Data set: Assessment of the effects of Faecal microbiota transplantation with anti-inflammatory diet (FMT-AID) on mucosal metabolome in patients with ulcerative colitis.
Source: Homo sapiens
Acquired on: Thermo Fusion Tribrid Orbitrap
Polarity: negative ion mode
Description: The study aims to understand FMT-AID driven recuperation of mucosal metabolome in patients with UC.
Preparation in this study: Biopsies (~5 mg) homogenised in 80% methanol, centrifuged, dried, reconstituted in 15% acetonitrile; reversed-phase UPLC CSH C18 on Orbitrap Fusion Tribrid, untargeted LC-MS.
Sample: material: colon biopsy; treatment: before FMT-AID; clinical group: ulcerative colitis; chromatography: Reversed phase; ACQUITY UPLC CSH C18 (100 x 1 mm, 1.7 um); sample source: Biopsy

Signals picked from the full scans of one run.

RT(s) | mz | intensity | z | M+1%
258 | 277.087 | 5.8e4 | - | -
258 | 279.099 | 4.7e4 | - | -
258 | 123.009 | 4.6e4 | - | -
258 | 351.055 | 3.6e4 | - | -
258 | 279.120 | 3.1e4 | - | -
258 | 354.106 | 2.7e4 | - | -
258 | 205.035 | 2.4e4 | - | -
258 | 358.977 | 2.2e4 | - | -
258 | 376.982 | 2.1e4 | - | -
258 | 253.083 | 1.5e4 | - | -
258 | 175.061 | 9.9e3 | - | -
258 | 379.990 | 9.4e3 | - | -
258 | 406.077 | 8.8e3 | - | -
258 | 274.130 | 7.9e3 | - | -
258 | 350.030 | 7.2e3 | - | -
260 | 174.950 | 1.1e5 | - | -
260 | 160.938 | 5.1e4 | - | -
260 | 309.005 | 2.7e4 | - | -
260 | 272.126 | 2.6e4 | - | -
260 | 320.053 | 2.5e4 | - | -
260 | 311.146 | 2.3e4 | - | -
260 | 325.162 | 2.3e4 | - | -
260 | 188.093 | 2.1e4 | - | -
260 | 422.987 | 2.1e4 | - | -
260 | 574.130 | 2.0e4 | - | -
262 | 428.068 | 1.1e5 | - | -
262 | 593.147 | 1.0e5 | 1 | 29
262 | 144.066 | 8.6e4 | 1 | 8
262 | 450.156 | 8.5e4 | - | -
262 | 300.047 | 6.7e4 | - | -
262 | 245.114 | 6.2e4 | - | -
262 | 446.142 | 5.5e4 | - | -
262 | 217.119 | 5.5e4 | - | -
262 | 616.091 | 4.7e4 | 1 | 17
262 | 213.124 | 4.6e4 | - | -
262 | 431.076 | 4.4e4 | - | -
262 | 197.058 | 4.2e4 | - | -
262 | 312.003 | 4.1e4 | - | -
262 | 263.997 | 3.3e4 | - | -
262 | 161.082 | 3.1e4 | - | -
